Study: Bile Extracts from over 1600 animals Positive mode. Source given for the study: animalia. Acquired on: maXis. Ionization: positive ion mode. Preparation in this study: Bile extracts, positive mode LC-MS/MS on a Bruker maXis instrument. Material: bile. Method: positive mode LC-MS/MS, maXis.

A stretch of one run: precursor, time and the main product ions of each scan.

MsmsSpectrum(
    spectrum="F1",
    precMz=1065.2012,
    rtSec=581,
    mz_array=[929.2276, 930.2299, 931.2295, 1065.2052, 932.2299, 1063.2202, 933.2255, 541.1223, 433.0803, 934.2324, 542.1245, 929.0470, 467.0952, 932.0513],
    intensity_array=[100, 86, 78, 37, 36, 19, 15, 12, 6, 5, 4, 4, 4, 4]
)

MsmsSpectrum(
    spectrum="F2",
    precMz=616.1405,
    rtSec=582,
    mz_array=[616.1394, 357.0661, 358.0685, 241.0902, 301.0581, 239.0920, 359.0645, 356.0675, 287.0084, 167.0522, 300.0616, 240.0945, 299.0598, 355.0687],
    intensity_array=[100, 12, 9, 6, 5, 5, 5, 5, 5, 4, 4, 4, 4, 3]
)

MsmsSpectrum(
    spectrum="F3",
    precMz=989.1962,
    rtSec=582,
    mz_array=[989.1958, 929.2296, 931.2328, 930.2113, 931.1775, 987.2470, 932.2314, 933.2426, 933.1936, 355.0668, 167.0510, 930.1260, 356.0796, 299.0605],
    intensity_array=[100, 10, 8, 6, 5, 5, 3, 3, 2, 2, 1, 1, 1, 1]
)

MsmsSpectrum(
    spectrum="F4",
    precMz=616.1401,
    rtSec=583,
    mz_array=[616.1399, 357.0668, 358.0669, 301.0552, 241.0902, 356.0705, 167.0535, 239.0920, 240.0938, 302.0580, 287.0054, 286.0092, 359.0603, 300.0617],
    intensity_array=[100, 15, 13, 9, 8, 8, 7, 7, 7, 6, 6, 6, 6, 5]
)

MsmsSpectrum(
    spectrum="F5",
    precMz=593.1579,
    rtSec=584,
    mz_array=[299.0598, 355.0681, 285.0085, 239.0922, 167.0529, 303.0195, 286.0041, 418.9899, 356.0707, 300.0592, 240.0920, 225.0397, 357.0661, 301.0543],
    intensity_array=[100, 98, 97, 74, 64, 33, 32, 31, 28, 24, 22, 18, 18, 17]
)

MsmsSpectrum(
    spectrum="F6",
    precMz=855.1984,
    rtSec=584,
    mz_array=[855.1972, 853.2437, 167.0505],
    intensity_array=[100, 89, 3]
)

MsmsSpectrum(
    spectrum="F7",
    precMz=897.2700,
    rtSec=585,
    mz_array=[897.2673, 299.0662, 301.0590, 238.0956, 355.0691, 239.0886, 158.9619, 167.0513, 223.0401, 240.0991, 359.0197, 232.1277, 895.1917, 237.0773],
    intensity_array=[100, 6, 5, 5, 4, 4, 4, 4, 4, 3, 3, 3, 3, 3]
)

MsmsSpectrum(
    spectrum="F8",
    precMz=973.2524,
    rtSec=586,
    mz_array=[973.2522, 355.0703, 356.0663, 309.1259, 361.0226, 225.0429, 971.2983, 357.0593, 373.0857, 358.0600, 430.0925, 167.0565, 359.0345, 223.0641],
    intensity_array=[100, 10, 9, 6, 6, 5, 5, 5, 5, 5, 4, 4, 4, 3]
)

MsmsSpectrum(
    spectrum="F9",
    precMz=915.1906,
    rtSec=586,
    mz_array=[915.1901, 913.2117, 913.0123, 252.1649, 167.0524, 913.4075],
    intensity_array=[100, 78, 4, 3, 3, 3]
)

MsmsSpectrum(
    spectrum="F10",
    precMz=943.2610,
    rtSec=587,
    mz_array=[943.2559, 941.2461, 278.1932, 808.4980, 299.0601, 239.0907, 237.0757, 223.0604, 685.4357, 939.2402, 279.1938, 282.2737, 285.0369, 286.0414],
    intensity_array=[100, 9, 7, 5, 5, 5, 5, 4, 3, 3, 3, 3, 3, 2]
)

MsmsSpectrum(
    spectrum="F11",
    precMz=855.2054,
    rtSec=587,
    mz_array=[855.2072, 853.2386, 355.0704, 239.0924, 167.0516, 361.0217, 685.4272, 357.0670, 852.2213, 169.0464, 853.0482, 852.2867, 356.0692, 299.0656],
    intensity_array=[100, 26, 4, 4, 3, 3, 2, 2, 2, 2, 2, 2, 2, 2]
)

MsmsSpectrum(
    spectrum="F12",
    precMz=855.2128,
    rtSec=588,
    mz_array=[855.2042, 853.2327, 239.0942, 167.0523, 223.0590, 299.0518, 216.9208, 359.0263, 286.0067, 419.0022, 851.2505, 357.0721, 852.1826, 356.0688],
    intensity_array=[100, 25, 5, 4, 3, 3, 3, 3, 3, 3, 2, 2, 2, 2]
)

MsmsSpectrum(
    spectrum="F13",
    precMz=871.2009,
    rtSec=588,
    mz_array=[871.2042, 869.1511, 239.0925, 167.0554, 210.1896, 869.2771, 169.0526, 868.2452, 867.4462, 226.9465, 534.9761, 869.3615, 480.8883, 357.0883],
    intensity_array=[100, 6, 6, 4, 3, 3, 3, 2, 2, 2, 2, 2, 2, 2]
)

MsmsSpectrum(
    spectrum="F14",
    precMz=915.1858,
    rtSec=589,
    mz_array=[915.1763, 913.2117, 240.0988, 239.0962, 301.0591, 167.0505, 912.2391, 355.0701, 226.9588, 911.2066, 417.0211, 912.1837, 300.0449, 418.9966],
    intensity_array=[100, 41, 5, 4, 4, 3, 3, 3, 3, 3, 2, 2, 2, 2]
)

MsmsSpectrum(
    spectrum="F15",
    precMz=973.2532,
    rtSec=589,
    mz_array=[973.2507, 167.0499, 356.0581, 223.0652, 355.0675, 971.2853, 429.0912, 301.0560, 430.0767, 243.9369, 489.0820, 359.0374, 357.0635, 361.0266],
    intensity_array=[100, 9, 8, 7, 7, 6, 6, 6, 5, 4, 4, 4, 4, 4]
)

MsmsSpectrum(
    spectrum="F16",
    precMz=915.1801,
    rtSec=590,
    mz_array=[915.1788, 913.2117, 167.0516, 239.0948, 912.2743, 913.0870, 299.0558, 226.9486, 355.0617, 257.1297, 912.1738, 855.2153, 913.4474, 475.0031],
    intensity_array=[100, 38, 6, 4, 4, 4, 3, 3, 2, 2, 2, 2, 2, 2]
)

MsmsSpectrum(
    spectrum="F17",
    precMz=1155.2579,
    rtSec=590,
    mz_array=[1155.2595, 1153.2623, 1153.1002, 1152.3018, 541.1116, 355.0661, 373.0920, 1151.2880, 542.1117, 467.0938, 226.9527, 507.0833, 371.0957],
    intensity_array=[100, 93, 10, 9, 8, 6, 5, 4, 4, 4, 3, 3, 3]
)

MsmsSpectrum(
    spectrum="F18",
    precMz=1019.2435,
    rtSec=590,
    mz_array=[1019.2506, 1017.2858, 237.0760, 355.0608, 542.1248, 299.0594, 433.0771, 1017.3927, 371.1050, 541.1313, 357.0703, 300.0547, 430.0875, 429.0685],
    intensity_array=[100, 59, 7, 7, 6, 6, 5, 5, 5, 5, 5, 5, 4, 4]
)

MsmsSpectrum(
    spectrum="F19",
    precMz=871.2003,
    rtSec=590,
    mz_array=[871.2034, 869.1628, 869.2385, 239.0881, 868.2119, 869.0812, 869.4116, 226.9360, 207.1164, 867.2051, 536.9570, 213.1120, 549.0276, 227.9420],
    intensity_array=[100, 27, 12, 11, 10, 7, 7, 6, 6, 5, 5, 4, 4, 4]
)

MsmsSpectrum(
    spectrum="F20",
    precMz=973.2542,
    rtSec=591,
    mz_array=[973.2523, 971.2830, 971.2365, 355.0680, 356.0630, 359.0227, 299.0625, 360.0311, 840.1985, 357.0735, 301.0574, 841.1755, 839.1799, 418.9918],
    intensity_array=[100, 16, 9, 9, 9, 7, 7, 7, 6, 6, 6, 6, 6, 6]
)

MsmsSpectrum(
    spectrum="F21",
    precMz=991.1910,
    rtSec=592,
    mz_array=[991.1923, 989.1921, 988.2473],
    intensity_array=[100, 96, 5]
)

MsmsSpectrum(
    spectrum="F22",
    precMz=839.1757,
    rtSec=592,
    mz_array=[839.1777, 355.0713, 356.0684, 357.0687, 299.0626, 359.0289, 360.0279, 361.0242, 301.0617, 223.0594, 300.0574, 225.0414, 285.0097, 430.0918],
    intensity_array=[100, 20, 16, 16, 12, 10, 9, 9, 8, 7, 7, 6, 5, 4]
)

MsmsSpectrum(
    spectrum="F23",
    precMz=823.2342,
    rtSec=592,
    mz_array=[823.2342, 355.0678, 299.0614, 356.0663, 357.0633, 359.0286, 360.0270, 361.0217, 301.0554, 300.0614, 167.0534, 285.0067, 225.0423, 371.1016],
    intensity_array=[100, 16, 12, 11, 10, 8, 8, 7, 6, 6, 5, 4, 4, 4]
)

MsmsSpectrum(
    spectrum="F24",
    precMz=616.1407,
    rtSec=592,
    mz_array=[616.1384, 241.0902, 357.0667, 167.0512, 240.0980, 358.0662, 287.0078, 239.0842, 285.0132, 301.0622, 299.0618, 300.0611, 355.0682, 356.0745],
    intensity_array=[100, 39, 36, 32, 28, 27, 23, 23, 23, 21, 20, 19, 19, 17]
)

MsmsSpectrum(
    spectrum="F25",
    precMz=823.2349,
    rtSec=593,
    mz_array=[823.2341, 355.0680, 299.0580, 357.0641, 356.0705, 359.0267, 300.0621, 361.0243, 301.0583, 360.0282, 167.0520, 285.0068, 373.0876, 372.0983],
    intensity_array=[100, 10, 10, 8, 7, 7, 6, 6, 6, 5, 4, 4, 3, 3]
)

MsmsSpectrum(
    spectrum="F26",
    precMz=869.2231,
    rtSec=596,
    mz_array=[869.2230, 237.0759, 355.0682, 357.0636, 356.0663, 299.0600, 359.0265, 238.0793, 239.0761, 360.0259, 361.0221, 300.0625, 373.0921, 285.0078],
    intensity_array=[100, 17, 15, 10, 9, 9, 8, 5, 5, 5, 5, 4, 4, 4]
)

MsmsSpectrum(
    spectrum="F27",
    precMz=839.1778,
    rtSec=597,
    mz_array=[839.1777, 355.0666, 356.0710, 357.0638, 299.0599, 837.2180, 223.0611, 225.0430, 300.0572, 359.0246, 285.0073, 360.0271, 301.0604, 224.0607],
    intensity_array=[100, 14, 12, 12, 11, 10, 9, 6, 6, 5, 5, 5, 4, 4]
)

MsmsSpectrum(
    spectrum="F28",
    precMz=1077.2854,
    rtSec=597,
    mz_array=[1077.2837, 871.2250, 870.2139, 226.9474, 158.9614, 869.2334, 872.2170, 873.2134, 355.0731, 429.0784, 223.0632, 871.1458, 541.1092, 357.0597],
    intensity_array=[100, 6, 5, 3, 3, 3, 3, 2, 2, 2, 2, 2, 1, 1]
)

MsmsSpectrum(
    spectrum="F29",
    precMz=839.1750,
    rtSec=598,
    mz_array=[839.1730, 355.0664, 299.0576, 356.0665, 837.2133, 223.0603, 357.0619, 300.0605, 225.0415, 359.0256, 373.0943, 285.0065, 301.0547, 371.0965],
    intensity_array=[100, 9, 8, 8, 8, 7, 7, 4, 4, 4, 3, 3, 3, 3]
)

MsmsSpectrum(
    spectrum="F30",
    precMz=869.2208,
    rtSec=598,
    mz_array=[869.2210, 237.0747, 355.0677, 357.0644, 356.0679, 299.0603, 867.2617, 359.0266, 360.0286, 238.0749, 300.0571, 867.1969, 361.0211, 430.0904],
    intensity_array=[100, 20, 14, 13, 12, 11, 11, 8, 7, 5, 5, 5, 5, 4]
)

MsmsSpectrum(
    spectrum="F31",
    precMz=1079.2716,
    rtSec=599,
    mz_array=[1079.2665, 1077.2786, 226.9431, 1076.3068, 872.1920, 808.4767, 356.0439, 225.0375],
    intensity_array=[100, 78, 5, 4, 3, 2, 2, 2]
)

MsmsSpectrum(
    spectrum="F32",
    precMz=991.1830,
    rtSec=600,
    mz_array=[991.1873, 989.1967, 988.2798, 988.2098, 987.2640, 988.9906, 239.0902, 869.2263],
    intensity_array=[100, 86, 14, 11, 8, 5, 3, 3]
)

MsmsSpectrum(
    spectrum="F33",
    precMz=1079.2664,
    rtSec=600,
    mz_array=[1079.2664, 1077.2825, 226.9474, 1010.7195, 216.9200, 1077.0549, 1076.2976, 361.0359, 357.0664, 239.0802, 301.0523, 360.0342, 1075.3036, 373.1006],
    intensity_array=[100, 64, 11, 6, 4, 3, 3, 3, 3, 3, 3, 3, 3, 2]
)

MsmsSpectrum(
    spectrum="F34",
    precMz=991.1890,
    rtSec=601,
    mz_array=[989.1962, 991.1939, 988.2488, 987.2308, 988.1584],
    intensity_array=[100, 97, 18, 7, 6]
)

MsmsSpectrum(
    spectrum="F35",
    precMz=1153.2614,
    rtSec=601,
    mz_array=[1153.2676, 355.0662, 371.0972, 1151.2743, 373.0850, 300.0651, 372.0975, 541.1188, 299.0637, 359.0281, 239.0974, 226.9441, 223.0489, 433.0680],
    intensity_array=[100, 17, 12, 12, 11, 9, 8, 8, 7, 6, 6, 6, 6, 5]
)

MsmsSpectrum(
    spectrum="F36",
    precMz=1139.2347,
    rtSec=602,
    mz_array=[1139.2351, 1137.2568, 1003.2601, 373.0872, 374.0776, 1006.2219, 490.0681, 239.0936, 445.1304, 1136.2526, 1135.2251, 225.0287, 1005.2609, 356.0630],
    intensity_array=[100, 68, 7, 5, 4, 4, 4, 3, 3, 3, 3, 3, 3, 3]
)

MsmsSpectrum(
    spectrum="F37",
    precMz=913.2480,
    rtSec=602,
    mz_array=[913.2452, 237.0742, 299.0523, 359.0244, 911.4258, 911.2890, 355.0709, 238.0778, 226.9507, 911.2395, 167.0572, 779.2094, 239.0880, 303.0117],
    intensity_array=[100, 26, 16, 14, 13, 13, 12, 11, 11, 9, 7, 6, 6, 6]
)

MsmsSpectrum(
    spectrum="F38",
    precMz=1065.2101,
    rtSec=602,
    mz_array=[1065.2053, 1063.2273, 1063.0020, 929.2278, 931.2349, 930.2128, 1062.2883, 1062.2317, 1061.2612, 929.1512, 994.7243, 226.9546, 239.0885, 299.0598],
    intensity_array=[100, 73, 10, 10, 9, 7, 7, 6, 5, 5, 5, 5, 5, 5]
)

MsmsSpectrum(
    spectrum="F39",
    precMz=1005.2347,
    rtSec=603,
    mz_array=[1003.2446, 1005.2382, 869.2219, 871.2053, 870.2167, 299.0551, 226.9429, 1001.2116, 357.0779, 1002.2441, 355.0618, 1002.1996, 167.0496, 356.0668],
    intensity_array=[100, 87, 18, 10, 9, 6, 6, 5, 5, 5, 4, 4, 4, 3]
)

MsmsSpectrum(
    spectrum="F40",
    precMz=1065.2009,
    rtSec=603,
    mz_array=[1065.2089, 1063.2166, 1063.0378, 1062.2543, 1061.2594, 239.0831, 929.1881, 1062.1678, 507.0926, 931.1739, 1061.2002, 1004.2476, 373.0887, 1005.2460],
    intensity_array=[100, 80, 9, 8, 6, 5, 5, 5, 5, 4, 4, 4, 4, 4]
)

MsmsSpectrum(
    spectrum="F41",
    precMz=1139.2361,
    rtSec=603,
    mz_array=[1139.2230, 1137.2463, 1003.2401, 1005.2402, 1004.2405, 1006.2396, 1007.2357, 542.1204, 1003.1550, 1137.0720, 239.0759, 355.0677, 541.0991, 1006.1342],
    intensity_array=[100, 60, 32, 31, 30, 13, 12, 11, 11, 8, 7, 7, 6, 6]
)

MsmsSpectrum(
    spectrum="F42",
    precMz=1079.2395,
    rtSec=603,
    mz_array=[1079.2478, 1077.2771, 355.0646, 226.9445, 1076.2861, 1007.2264, 1077.0984, 544.1128, 1008.2409, 543.0995, 1075.2913, 299.0549, 1009.2263, 1011.7227],
    intensity_array=[100, 36, 11, 9, 9, 8, 7, 7, 6, 6, 6, 5, 5, 5]
)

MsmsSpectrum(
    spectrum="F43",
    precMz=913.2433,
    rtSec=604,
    mz_array=[913.2449, 239.0685, 911.2700, 237.0733, 355.0679, 299.0598, 911.4291, 356.0667, 301.0501, 430.0843, 300.0584, 238.0728, 167.0501, 239.0975],
    intensity_array=[100, 18, 18, 16, 15, 13, 12, 10, 9, 7, 7, 6, 6, 6]
)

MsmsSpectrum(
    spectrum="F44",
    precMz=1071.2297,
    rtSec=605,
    mz_array=[541.1187, 1003.2429, 1004.2415, 542.1188, 1005.2443, 507.0912, 615.1351, 543.1153, 1006.2398, 467.0997, 581.1107, 616.1346, 508.0911, 433.0722],
    intensity_array=[100, 57, 50, 47, 44, 41, 25, 24, 22, 22, 16, 16, 14, 12]
)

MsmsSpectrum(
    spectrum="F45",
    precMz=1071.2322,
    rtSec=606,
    mz_array=[541.1199, 1003.2456, 542.1198, 1004.2455, 1005.2465, 507.0919, 543.1188, 1006.2471, 615.1386, 467.0999, 508.0953, 616.1383, 581.1105, 1067.2079],
    intensity_array=[100, 57, 56, 54, 49, 36, 31, 27, 25, 22, 19, 15, 15, 12]
)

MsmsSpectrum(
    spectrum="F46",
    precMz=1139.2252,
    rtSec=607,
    mz_array=[1003.2463, 1004.2454, 1005.2425, 1006.2494, 1139.2312, 1007.2504, 541.1171, 1003.1059, 1137.2450, 1008.2613, 1008.2112, 507.0853, 1005.0568, 615.1257],
    intensity_array=[100, 94, 76, 44, 17, 16, 13, 10, 8, 5, 4, 4, 4, 4]
)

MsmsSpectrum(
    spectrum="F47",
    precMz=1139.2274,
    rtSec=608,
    mz_array=[1004.2460, 1003.2431, 1005.2449, 1006.2430, 1139.2213, 1007.2432, 1137.2559, 542.1207, 541.1161, 1003.0732, 507.0930, 1008.2497, 615.1427, 543.1219],
    intensity_array=[100, 99, 94, 51, 26, 23, 17, 8, 8, 8, 8, 6, 4, 4]
)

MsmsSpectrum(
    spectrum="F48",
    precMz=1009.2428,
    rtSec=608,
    mz_array=[1006.2432, 1005.2450, 1007.2425, 1009.2427, 1004.2405],
    intensity_array=[100, 90, 68, 13, 8]
)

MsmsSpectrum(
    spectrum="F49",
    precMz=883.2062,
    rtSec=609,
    mz_array=[883.2057, 355.0680, 167.0520, 299.0611, 359.0244, 357.0719, 373.0921, 419.9892, 239.0892, 225.0316, 356.0576, 881.2324, 418.9876, 301.0598],
    intensity_array=[100, 5, 4, 4, 4, 3, 3, 3, 3, 3, 3, 2, 2, 2]
)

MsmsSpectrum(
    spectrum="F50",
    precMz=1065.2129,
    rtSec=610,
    mz_array=[1063.2136, 1065.2142, 1005.2486, 1004.2351, 1006.2466, 1003.2498, 1062.2476, 1062.9879],
    intensity_array=[100, 93, 7, 6, 5, 5, 5, 4]
)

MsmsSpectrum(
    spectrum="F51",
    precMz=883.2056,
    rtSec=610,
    mz_array=[883.2039, 355.0665, 357.0741, 299.0559, 167.0523, 225.0415, 359.0154, 881.2417, 373.0825, 356.0673, 567.0670, 361.0301, 239.0729, 420.9877],
    intensity_array=[100, 3, 3, 3, 3, 2, 2, 2, 2, 2, 2, 1, 1, 1]
)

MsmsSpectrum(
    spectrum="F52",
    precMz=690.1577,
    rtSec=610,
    mz_array=[690.1593, 361.0228, 359.0284, 360.0293, 239.0909, 357.0642, 362.0243, 167.0517, 225.0406, 431.0865, 241.0916, 356.0686, 240.0904, 432.0869],
    intensity_array=[100, 20, 12, 11, 10, 9, 9, 9, 7, 7, 7, 7, 6, 6]
)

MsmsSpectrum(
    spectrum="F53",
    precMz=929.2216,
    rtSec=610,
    mz_array=[929.2241, 927.2546, 239.0886, 167.0559, 925.2800, 226.9407, 359.0222, 158.9590, 168.0565, 927.0850, 355.0665, 926.2493, 287.0171, 429.0847],
    intensity_array=[100, 12, 5, 4, 3, 3, 2, 2, 2, 2, 2, 2, 1, 1]
)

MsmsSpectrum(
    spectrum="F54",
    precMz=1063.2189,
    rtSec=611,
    mz_array=[1063.2140, 1061.2360, 1003.2501, 355.0693, 1005.2549, 223.0565, 1004.2161, 167.0547, 299.0564, 356.0691, 239.0914, 1004.2970, 415.0360, 1006.2330],
    intensity_array=[100, 7, 4, 4, 3, 2, 2, 2, 2, 2, 2, 2, 1, 1]
)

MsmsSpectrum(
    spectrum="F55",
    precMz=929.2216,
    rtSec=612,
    mz_array=[929.2240, 927.2511, 167.0523, 239.0954, 299.0614, 241.0896, 926.7916, 355.0665, 340.9856, 359.0378, 925.0974, 494.0050, 221.0923, 227.0344],
    intensity_array=[100, 18, 6, 6, 4, 2, 2, 2, 2, 2, 2, 2, 2, 2]
)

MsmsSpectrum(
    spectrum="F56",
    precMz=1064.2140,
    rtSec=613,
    mz_array=[1064.2131, 1062.2537, 1061.2722, 1061.2150, 357.0552, 239.0859, 356.0751, 1005.2444, 1062.1379, 355.0721, 429.0810, 167.0477, 1004.2479, 1007.2477],
    intensity_array=[100, 6, 6, 5, 2, 2, 2, 2, 2, 2, 2, 2, 2, 2]
)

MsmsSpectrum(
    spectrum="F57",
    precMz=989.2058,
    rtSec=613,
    mz_array=[989.1974, 987.2309, 355.0695, 239.0870, 357.0690, 490.0420, 299.0617, 476.0015, 986.2206, 300.0645, 359.0149, 167.0618, 569.0367, 241.0805],
    intensity_array=[100, 39, 6, 4, 3, 3, 3, 3, 2, 2, 2, 2, 2, 2]
)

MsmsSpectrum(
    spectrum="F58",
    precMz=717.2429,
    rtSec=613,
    mz_array=[717.2437, 357.0652, 355.0586, 239.0913, 356.0724, 223.0606, 237.0787, 301.0610, 167.0513, 299.0565, 285.0071, 240.0849, 358.0618, 373.0801],
    intensity_array=[100, 36, 21, 19, 19, 19, 16, 14, 13, 13, 12, 11, 11, 11]
)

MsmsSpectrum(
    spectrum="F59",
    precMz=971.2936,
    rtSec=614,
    mz_array=[971.2948, 299.0594, 357.0658, 360.0256, 356.0733, 429.0824, 300.0687, 167.0505, 301.0687, 216.9217, 225.0301, 969.2230, 223.0617, 239.0812],
    intensity_array=[100, 2, 2, 1, 1, 1, 1, 1, 1, 1, 1, 1, 1, 1]
)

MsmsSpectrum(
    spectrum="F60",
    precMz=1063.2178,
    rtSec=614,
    mz_array=[1063.2140, 1061.2505, 299.0598, 355.0736, 239.0985, 167.0418, 223.0642, 300.0564, 371.0971, 490.0503, 225.0428, 359.0377, 301.0489, 1003.2438],
    intensity_array=[100, 9, 6, 5, 5, 4, 4, 3, 3, 3, 3, 3, 3, 3]
)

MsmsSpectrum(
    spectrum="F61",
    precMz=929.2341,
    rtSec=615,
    mz_array=[929.2203, 927.2642, 167.0499, 299.0593, 239.0954, 359.0287, 927.1069, 927.0637, 356.0649, 223.0597, 355.0677, 240.0897],
    intensity_array=[100, 68, 8, 4, 4, 4, 3, 3, 3, 3, 2, 2]
)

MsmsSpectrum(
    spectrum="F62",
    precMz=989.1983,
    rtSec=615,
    mz_array=[989.2062, 987.2354, 167.0551, 986.2223, 987.0834, 226.9524, 415.0307, 158.9598, 239.0946, 300.0580, 299.0753, 985.7308, 985.2563, 420.0035],
    intensity_array=[100, 68, 6, 4, 4, 4, 4, 4, 3, 3, 3, 2, 2, 2]
)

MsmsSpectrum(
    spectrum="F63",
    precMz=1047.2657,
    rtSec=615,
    mz_array=[1047.2725, 356.0690, 355.0707, 357.0651, 167.0538, 361.0296, 372.1042, 359.0351, 239.0941, 1045.2917, 299.0617, 300.0536, 373.0799, 371.0972],
    intensity_array=[100, 14, 12, 12, 11, 9, 7, 7, 7, 7, 6, 6, 6, 5]
)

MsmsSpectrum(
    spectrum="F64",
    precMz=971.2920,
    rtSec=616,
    mz_array=[971.2955, 299.0553, 239.0828, 355.0641, 356.0681, 969.2830, 300.0676, 167.0513, 968.6657, 158.9620, 285.0050, 301.0686, 416.0385, 417.0365],
    intensity_array=[100, 3, 2, 2, 2, 2, 2, 1, 1, 1, 1, 1, 1, 1]
)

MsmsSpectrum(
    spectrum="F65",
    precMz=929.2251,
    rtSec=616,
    mz_array=[929.2348, 927.2623, 239.0926, 167.0505, 927.1150, 226.9536, 299.0597, 355.0616, 358.0761, 300.0540, 359.0298, 415.0400, 431.0930, 793.4180],
    intensity_array=[100, 67, 8, 7, 7, 6, 6, 6, 4, 3, 3, 3, 3, 3]
)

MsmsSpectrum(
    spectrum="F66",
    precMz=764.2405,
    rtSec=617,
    mz_array=[764.2333, 237.0779, 238.0795, 239.0745, 240.0750, 223.0629, 167.0551, 359.0283, 355.0701, 357.0672, 361.0225, 300.0593, 761.2595, 301.0506],
    intensity_array=[100, 58, 46, 46, 16, 12, 10, 9, 7, 7, 7, 6, 6, 6]
)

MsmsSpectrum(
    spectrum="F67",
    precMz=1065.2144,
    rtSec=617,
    mz_array=[1065.2146, 1063.2185, 355.0656, 1062.2572, 1061.2605, 299.0595, 167.0462],
    intensity_array=[100, 94, 5, 4, 4, 3, 3]
)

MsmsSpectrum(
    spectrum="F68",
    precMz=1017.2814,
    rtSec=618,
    mz_array=[1017.2852, 1015.3008, 226.9492, 239.0932, 356.0739, 167.0547, 1015.2296, 237.0796, 359.0236, 698.0579, 216.9188, 1015.0774, 339.0660, 299.0624],
    intensity_array=[100, 7, 6, 4, 3, 3, 3, 3, 2, 2, 2, 2, 2, 2]
)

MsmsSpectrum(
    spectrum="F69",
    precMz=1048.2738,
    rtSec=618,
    mz_array=[1048.2714, 355.0702, 1045.3239, 239.0927, 1046.2410, 1046.3000, 429.0970, 167.0505, 417.0595, 446.1172, 1045.1754, 223.0679, 359.0264, 225.0438],
    intensity_array=[100, 10, 10, 9, 7, 7, 6, 6, 6, 6, 6, 6, 6, 5]
)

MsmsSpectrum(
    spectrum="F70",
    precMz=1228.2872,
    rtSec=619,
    mz_array=[1228.2866, 371.0984, 373.0812, 355.0737, 299.0620, 1226.3250, 372.0972, 223.0583, 357.0700, 356.0729, 1225.3118, 431.0867, 445.1164, 359.0162],
    intensity_array=[100, 11, 7, 7, 7, 6, 6, 5, 5, 5, 5, 5, 4, 4]
)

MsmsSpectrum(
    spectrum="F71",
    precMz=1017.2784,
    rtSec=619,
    mz_array=[1017.2820, 1015.2601, 224.0695, 167.0417, 226.9561, 1015.0502, 239.0792, 357.0726, 489.0734, 216.9129, 419.9942, 238.0926, 596.9322, 416.0353],
    intensity_array=[100, 9, 3, 3, 3, 3, 3, 3, 3, 3, 3, 3, 3, 3]
)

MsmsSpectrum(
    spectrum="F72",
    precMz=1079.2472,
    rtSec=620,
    mz_array=[1079.2478, 1077.2253, 1077.2754, 355.0728, 543.1184, 299.0605, 239.0877, 285.0399, 1076.3009, 1075.2280, 1077.0836, 1076.1973, 1076.0687, 1076.2520],
    intensity_array=[100, 34, 25, 11, 10, 9, 8, 7, 7, 7, 7, 6, 5, 5]
)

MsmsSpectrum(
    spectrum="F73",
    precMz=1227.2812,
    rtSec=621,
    mz_array=[1227.2859, 355.0656, 371.0909, 429.0876, 356.0648, 299.0633, 223.0635, 357.0599, 372.1042, 373.0835, 445.1158, 431.0832, 355.0237, 297.0831],
    intensity_array=[100, 18, 15, 11, 11, 10, 9, 9, 8, 8, 8, 7, 6, 5]
)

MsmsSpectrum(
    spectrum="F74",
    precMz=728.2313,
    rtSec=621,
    mz_array=[355.0692, 299.0598, 359.0270, 429.0913, 223.0623, 225.0443, 357.0619, 685.4311, 356.0689, 373.0857, 371.0977, 430.0856, 285.0084, 360.0237],
    intensity_array=[100, 65, 55, 55, 41, 36, 30, 28, 26, 24, 24, 23, 22, 19]
)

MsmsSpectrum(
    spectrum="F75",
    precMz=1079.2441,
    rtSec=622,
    mz_array=[1079.2335, 1077.2776, 285.0373, 1077.1267, 1076.2104, 357.0735, 355.0645, 299.0437, 922.1288, 226.9404, 1076.3076, 167.0562, 1075.2614, 921.1389],
    intensity_array=[100, 33, 12, 12, 12, 11, 10, 9, 9, 8, 8, 8, 8, 7]
)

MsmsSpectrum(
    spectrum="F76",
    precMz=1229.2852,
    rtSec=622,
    mz_array=[1229.2877, 1227.2811, 1227.0986, 355.0622, 429.0896, 541.1278, 299.0556, 371.0992, 1226.9630, 357.0678, 373.1003, 430.0982, 302.0557, 223.0558],
    intensity_array=[100, 77, 7, 7, 6, 5, 5, 5, 4, 4, 4, 3, 3, 3]
)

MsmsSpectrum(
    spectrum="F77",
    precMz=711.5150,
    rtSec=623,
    mz_array=[643.5273, 355.0712, 644.5334, 299.0638, 643.4719, 237.0726, 167.0522, 239.0929, 709.1736, 373.0806, 356.0641, 300.0614, 301.0649, 644.4243],
    intensity_array=[100, 39, 36, 25, 24, 23, 16, 16, 11, 11, 10, 9, 8, 7]
)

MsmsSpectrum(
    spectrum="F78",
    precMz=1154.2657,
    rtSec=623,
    mz_array=[1154.2723, 1152.3068, 1151.3101, 1151.1808, 300.0751, 226.9454, 430.0967, 356.0691, 359.0159, 489.0488, 355.0726, 299.0473, 355.0468, 541.1342],
    intensity_array=[100, 59, 41, 12, 7, 5, 4, 4, 4, 4, 3, 3, 3, 3]
)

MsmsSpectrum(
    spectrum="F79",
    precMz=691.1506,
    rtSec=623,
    mz_array=[689.1644, 239.0877, 360.0306, 361.0212, 240.0917, 432.0926, 169.0489, 689.0333, 167.0542, 225.0403, 359.0192, 362.0286, 227.0320, 359.0685],
    intensity_array=[100, 15, 12, 12, 10, 9, 9, 8, 8, 7, 7, 7, 6, 6]
)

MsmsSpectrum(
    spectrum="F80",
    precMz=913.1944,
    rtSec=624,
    mz_array=[913.1931, 299.0607, 355.0649, 356.0670, 359.0287, 300.0587, 357.0634, 371.0952, 223.0624, 360.0299, 361.0309, 373.0911, 167.0526, 285.0022],
    intensity_array=[100, 28, 24, 22, 19, 17, 16, 12, 11, 11, 9, 9, 9, 8]
)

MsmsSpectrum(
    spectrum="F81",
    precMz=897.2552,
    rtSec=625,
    mz_array=[897.2523, 355.0647, 356.0675, 357.0654, 299.0609, 359.0266, 300.0611, 360.0247, 361.0243, 371.0966, 301.0564, 285.0053, 373.0912, 358.0688],
    intensity_array=[100, 32, 24, 23, 17, 14, 11, 10, 9, 9, 8, 8, 8, 7]
)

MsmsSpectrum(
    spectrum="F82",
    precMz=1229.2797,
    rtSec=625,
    mz_array=[1229.2816, 1227.2792, 1227.0933, 355.0582, 541.1070, 239.0907, 362.9197, 372.1008, 373.0771, 1226.9639, 216.9245, 542.1157, 1226.2798, 506.1096],
    intensity_array=[100, 81, 6, 6, 5, 5, 5, 4, 4, 4, 4, 3, 3, 3]
)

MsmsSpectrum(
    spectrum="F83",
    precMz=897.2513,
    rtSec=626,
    mz_array=[897.2509, 355.0659, 357.0648, 356.0667, 299.0594, 359.0234, 300.0614, 301.0573, 360.0223, 358.0653, 371.0959, 239.0902, 361.0240, 285.0040],
    intensity_array=[100, 23, 18, 17, 15, 12, 7, 6, 6, 6, 6, 6, 6, 5]
)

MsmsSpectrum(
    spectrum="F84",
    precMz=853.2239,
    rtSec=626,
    mz_array=[853.2238, 355.0659, 356.0655, 299.0581, 359.0258, 357.0648, 300.0589, 301.0599, 361.0208, 373.0865, 223.0592, 358.0640, 371.0997, 225.0364],
    intensity_array=[100, 20, 14, 13, 12, 11, 9, 8, 7, 7, 7, 6, 6, 6]
)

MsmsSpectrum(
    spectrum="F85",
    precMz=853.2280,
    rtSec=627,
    mz_array=[853.2264, 355.0684, 356.0642, 357.0631, 359.0280, 299.0584, 285.0076, 301.0579, 373.0959, 358.0611, 360.0241, 300.0589, 361.0287, 167.0497],
    intensity_array=[100, 33, 25, 20, 15, 14, 12, 11, 10, 9, 9, 8, 8, 7]
)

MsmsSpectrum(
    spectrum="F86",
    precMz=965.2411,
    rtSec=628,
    mz_array=[897.2512, 899.2551, 541.1194, 401.1032, 898.2559, 475.1236, 542.1243, 900.2579, 543.1185, 355.0651, 615.1382, 901.2627, 467.0905, 467.1160],
    intensity_array=[100, 99, 98, 96, 95, 48, 45, 43, 33, 23, 22, 22, 21, 20]
)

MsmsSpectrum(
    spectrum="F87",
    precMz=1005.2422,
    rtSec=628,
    mz_array=[1003.2402, 1005.2421, 945.2500, 1002.2559, 944.2250, 946.2456, 943.2471, 1001.2468, 132.0990, 239.0992, 357.0655, 300.0687, 356.0661],
    intensity_array=[100, 96, 8, 7, 6, 6, 5, 5, 5, 4, 3, 3, 3]
)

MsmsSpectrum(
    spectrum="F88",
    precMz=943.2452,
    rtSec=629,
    mz_array=[943.2436, 355.0688, 237.0785, 356.0694, 357.0639, 299.0632, 359.0260, 360.0273, 238.0798, 371.0995, 239.0773, 361.0262, 300.0620, 429.0837],
    intensity_array=[100, 24, 22, 19, 15, 12, 12, 9, 8, 8, 8, 8, 7, 7]
)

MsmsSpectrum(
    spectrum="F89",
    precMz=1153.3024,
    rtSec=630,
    mz_array=[1153.3022, 1151.3069, 945.2531, 226.9497, 1151.1470, 946.2349, 158.9616, 447.0780],
    intensity_array=[100, 93, 10, 9, 8, 6, 4, 4]
)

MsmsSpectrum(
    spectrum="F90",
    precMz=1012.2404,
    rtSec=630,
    mz_array=[944.2484, 943.2498, 945.2451, 541.1176, 447.0919, 946.2357, 543.1191, 542.1226, 521.1112, 448.0915, 615.1415, 467.1068, 373.0747, 947.2386],
    intensity_array=[100, 98, 92, 85, 75, 48, 34, 33, 31, 30, 22, 19, 17, 17]
)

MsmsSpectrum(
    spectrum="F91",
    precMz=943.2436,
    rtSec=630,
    mz_array=[943.2394, 237.0766, 355.0679, 356.0706, 299.0596, 357.0668, 359.0254, 238.0778, 430.0851, 239.0778, 285.0077, 371.0982, 300.0599, 429.0887],
    intensity_array=[100, 29, 24, 21, 17, 16, 14, 13, 9, 9, 9, 8, 8, 8]
)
